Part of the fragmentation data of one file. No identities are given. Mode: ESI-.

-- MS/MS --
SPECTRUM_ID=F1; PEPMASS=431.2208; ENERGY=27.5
"Peak","mass/charge","intensity"
"1","59.013","50"
"2","78.958","699"
"3","96.969","52"
"4","152.995","999"
"5","171.006","33"
"6","431.221","134"

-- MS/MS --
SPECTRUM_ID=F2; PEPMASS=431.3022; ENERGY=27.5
"Peak","mass/charge","intensity"
"1","59.013","999"

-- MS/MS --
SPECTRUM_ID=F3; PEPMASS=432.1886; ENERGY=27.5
"Peak","mass/charge","intensity"
"1","59.013","166"
"2","61.987","999"
"3","71.013","42"
"4","271.026","34"
"5","300.028","40"
"6","301.036","42"

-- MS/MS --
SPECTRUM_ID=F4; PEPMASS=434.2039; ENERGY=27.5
"Peak","mass/charge","intensity"
"1","59.013","70"
"2","61.987","999"

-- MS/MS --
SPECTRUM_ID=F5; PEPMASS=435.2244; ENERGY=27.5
"Peak","mass/charge","intensity"
"1","59.013","748"
"2","71.013","582"
"3","72.992","38"
"4","73.028","153"
"5","85.028","73"
"6","89.023","999"
"7","99.008","291"
"8","101.023","390"
"9","113.023","145"
"10","119.034","118"
"11","125.024","53"
"12","131.034","191"
"13","149.045","590"
"14","161.045","43"
"15","179.056","45"
"16","191.056","140"
"17","251.078","45"
"18","435.224","254"

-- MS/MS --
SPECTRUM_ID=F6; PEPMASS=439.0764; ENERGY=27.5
"Peak","mass/charge","intensity"
"1","78.958","34"
"2","96.959","999"

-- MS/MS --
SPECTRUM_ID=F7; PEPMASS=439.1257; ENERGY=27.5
"Peak","mass/charge","intensity"
"1","119.049","847"
"2","163.040","999"
"3","164.043","37"
"4","325.094","82"

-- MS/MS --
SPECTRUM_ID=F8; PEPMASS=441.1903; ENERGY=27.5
"Peak","mass/charge","intensity"
"1","59.013","248"
"2","71.013","167"
"3","96.959","80"
"4","119.049","262"
"5","125.024","250"
"6","135.029","138"
"7","135.045","148"
"8","137.024","156"
"9","151.040","124"
"10","152.011","132"
"11","161.024","246"
"12","163.039","360"
"13","177.019","156"
"14","179.034","131"
"15","279.052","192"
"16","441.190","999"

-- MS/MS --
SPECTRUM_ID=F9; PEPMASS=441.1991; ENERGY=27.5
"Peak","mass/charge","intensity"
"1","59.013","647"
"2","71.013","344"
"3","73.028","182"
"4","83.013","115"
"5","85.028","229"
"6","99.008","66"
"7","101.023","460"
"8","113.024","154"
"9","115.039","57"
"10","119.050","127"
"11","125.023","50"
"12","161.024","43"
"13","161.045","117"
"14","163.040","117"
"15","235.119","769"
"16","279.051","55"
"17","381.177","999"
"18","382.181","78"

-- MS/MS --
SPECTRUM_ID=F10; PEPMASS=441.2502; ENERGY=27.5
"Peak","mass/charge","intensity"
"1","59.013","999"
"2","289.182","32"
"3","307.192","35"

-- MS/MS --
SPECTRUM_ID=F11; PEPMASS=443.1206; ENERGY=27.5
"Peak","mass/charge","intensity"
"1","59.013","123"
"2","71.013","108"
"3","73.028","44"
"4","83.049","185"
"5","85.028","63"
"6","95.013","39"
"7","101.024","60"
"8","101.060","39"
"9","108.021","439"
"10","109.029","300"
"11","113.023","42"
"12","125.023","40"
"13","135.029","75"
"14","152.011","622"
"15","153.019","242"
"16","167.035","115"
"17","315.073","164"
"18","443.120","999"

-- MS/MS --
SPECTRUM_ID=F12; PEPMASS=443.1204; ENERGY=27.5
"Peak","mass/charge","intensity"
"1","59.013","55"
"2","71.013","34"
"3","75.008","31"
"4","89.023","40"
"5","119.049","999"
"6","120.053","36"
"7","163.040","986"
"8","164.043","39"
"9","297.083","156"
"10","325.094","74"
"11","443.120","116"

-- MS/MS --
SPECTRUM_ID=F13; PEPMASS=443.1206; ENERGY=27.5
"Peak","mass/charge","intensity"
"1","59.013","123"
"2","71.013","108"
"3","73.028","44"
"4","83.049","185"
"5","85.028","63"
"6","95.013","39"
"7","101.024","60"
"8","101.060","39"
"9","108.021","439"
"10","109.029","300"
"11","113.023","42"
"12","125.023","40"
"13","135.029","75"
"14","152.011","622"
"15","153.019","242"
"16","167.035","115"
"17","315.073","164"
"18","443.120","999"

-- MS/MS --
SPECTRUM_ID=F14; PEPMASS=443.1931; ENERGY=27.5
"Peak","mass/charge","intensity"
"1","58.005","13"
"2","59.013","244"
"3","71.013","218"
"4","72.992","15"
"5","73.029","29"
"6","75.008","12"
"7","83.013","24"
"8","85.028","75"
"9","89.023","122"
"10","95.013","17"
"11","99.008","15"
"12","101.023","163"
"13","113.024","71"
"14","119.034","56"
"15","119.049","56"
"16","135.029","18"
"17","163.040","65"
"18","443.193","999"

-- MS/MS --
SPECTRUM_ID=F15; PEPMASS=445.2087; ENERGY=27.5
"Peak","mass/charge","intensity"
"1","59.013","747"
"2","71.013","752"
"3","73.028","242"
"4","83.013","59"
"5","85.028","175"
"6","89.023","999"
"7","99.008","276"
"8","101.023","542"
"9","113.024","168"
"10","119.034","79"
"11","125.024","71"
"12","131.034","204"
"13","149.045","632"
"14","161.045","124"
"15","191.056","148"
"16","299.020","67"
"17","313.166","103"
"18","445.206","265"

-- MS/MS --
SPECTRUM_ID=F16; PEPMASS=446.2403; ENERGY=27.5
"Peak","mass/charge","intensity"
"1","59.013","39"
"2","61.987","999"
"3","78.958","31"
"4","255.030","31"
"5","271.025","56"
"6","300.028","97"
"7","301.036","74"

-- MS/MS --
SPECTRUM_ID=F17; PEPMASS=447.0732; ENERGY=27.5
"Peak","mass/charge","intensity"
"1","59.013","91"
"2","71.013","56"
"3","123.044","36"
"4","151.003","83"
"5","211.134","154"
"6","239.035","53"
"7","243.030","44"
"8","255.030","135"
"9","267.030","129"
"10","268.037","45"
"11","271.025","249"
"12","282.018","40"
"13","295.025","603"
"14","296.032","160"
"15","300.028","420"
"16","301.035","331"
"17","323.020","65"
"18","447.073","999"

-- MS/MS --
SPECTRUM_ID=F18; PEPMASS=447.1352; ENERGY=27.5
"Peak","mass/charge","intensity"
"1","59.013","12"
"2","62.963","13"
"3","78.958","368"
"4","96.969","22"
"5","149.000","186"
"6","158.925","16"
"7","179.011","24"
"8","205.159","18"
"9","271.025","18"
"10","300.028","29"
"11","301.036","26"
"12","431.104","25"
"13","447.136","999"

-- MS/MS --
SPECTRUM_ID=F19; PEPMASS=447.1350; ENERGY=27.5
"Peak","mass/charge","intensity"
"1","59.013","37"
"2","62.963","15"
"3","78.958","436"
"4","96.969","32"
"5","149.000","198"
"6","151.003","16"
"7","152.995","83"
"8","158.925","17"
"9","179.011","27"
"10","205.159","19"
"11","243.031","14"
"12","255.030","35"
"13","271.025","69"
"14","300.028","114"
"15","301.036","99"
"16","337.252","14"
"17","431.104","32"
"18","447.137","999"

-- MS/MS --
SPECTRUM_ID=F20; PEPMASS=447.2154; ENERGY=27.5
"Peak","mass/charge","intensity"
"1","59.013","130"
"2","78.958","539"
"3","96.969","68"
"4","151.003","45"
"5","152.995","999"
"6","171.006","42"
"7","255.030","65"
"8","271.025","125"
"9","300.028","225"
"10","301.036","182"
"11","447.215","146"

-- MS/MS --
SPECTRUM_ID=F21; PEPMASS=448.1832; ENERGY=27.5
"Peak","mass/charge","intensity"
"1","59.013","60"
"2","61.987","999"
"3","125.024","58"
"4","259.062","47"
"5","269.046","42"

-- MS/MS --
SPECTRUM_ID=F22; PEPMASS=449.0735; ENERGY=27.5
"Peak","mass/charge","intensity"
"1","59.013","999"
"2","71.013","272"
"3","85.028","107"
"4","89.023","214"
"5","99.044","90"
"6","101.024","126"
"7","113.023","126"
"8","125.024","93"
"9","151.003","123"
"10","155.107","350"
"11","209.118","282"
"12","269.140","865"
"13","271.025","267"
"14","287.020","109"
"15","299.020","231"
"16","316.023","490"
"17","317.031","318"
"18","449.073","880"

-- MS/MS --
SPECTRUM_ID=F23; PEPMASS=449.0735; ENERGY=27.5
"Peak","mass/charge","intensity"
"1","59.013","999"
"2","71.013","272"
"3","85.028","107"
"4","89.023","214"
"5","99.044","90"
"6","101.024","126"
"7","113.023","126"
"8","125.024","93"
"9","151.003","123"
"10","155.107","350"
"11","209.118","282"
"12","269.140","865"
"13","271.025","267"
"14","287.020","109"
"15","299.020","231"
"16","316.023","490"
"17","317.031","318"
"18","449.073","880"

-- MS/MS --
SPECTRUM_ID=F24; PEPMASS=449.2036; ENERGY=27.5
"Peak","mass/charge","intensity"
"1","59.013","999"
"2","71.013","236"
"3","85.028","109"
"4","89.023","183"
"5","99.044","90"
"6","101.023","102"
"7","113.023","93"
"8","151.003","115"
"9","155.107","201"
"10","207.139","102"
"11","209.118","241"
"12","269.140","918"
"13","271.025","303"
"14","287.021","133"
"15","288.027","94"
"16","299.020","228"
"17","316.023","472"
"18","317.030","298"

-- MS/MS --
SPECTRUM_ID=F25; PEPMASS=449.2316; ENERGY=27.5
"Peak","mass/charge","intensity"
"1","78.958","500"
"2","96.969","62"
"3","152.995","999"
"4","171.006","41"
"5","449.232","160"

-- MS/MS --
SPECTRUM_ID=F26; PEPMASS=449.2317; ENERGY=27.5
"Peak","mass/charge","intensity"
"1","59.013","45"
"2","61.987","90"
"3","78.958","504"
"4","96.969","59"
"5","152.995","999"
"6","171.006","48"
"7","449.232","152"

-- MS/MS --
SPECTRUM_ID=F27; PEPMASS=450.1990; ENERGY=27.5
"Peak","mass/charge","intensity"
"1","59.013","66"
"2","61.987","999"
"3","270.049","46"
"4","317.027","34"
"5","390.218","33"

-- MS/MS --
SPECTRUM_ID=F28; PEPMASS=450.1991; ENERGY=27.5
"Peak","mass/charge","intensity"
"1","59.013","133"
"2","61.987","999"
"3","125.024","189"
"4","126.027","75"
"5","151.003","44"
"6","165.019","35"
"7","259.061","76"
"8","260.065","145"
"9","269.046","73"
"10","270.049","139"
"11","287.056","42"
"12","288.060","82"

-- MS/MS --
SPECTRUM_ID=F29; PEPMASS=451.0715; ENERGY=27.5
"Peak","mass/charge","intensity"
"1","79.956","50"
"2","96.959","999"
"3","451.071","294"

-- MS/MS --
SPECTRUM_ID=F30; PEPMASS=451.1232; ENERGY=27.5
"Peak","mass/charge","intensity"
"1","108.901","999"
"2","108.936","43"
"3","110.898","57"
"4","415.147","33"
"5","451.123","39"
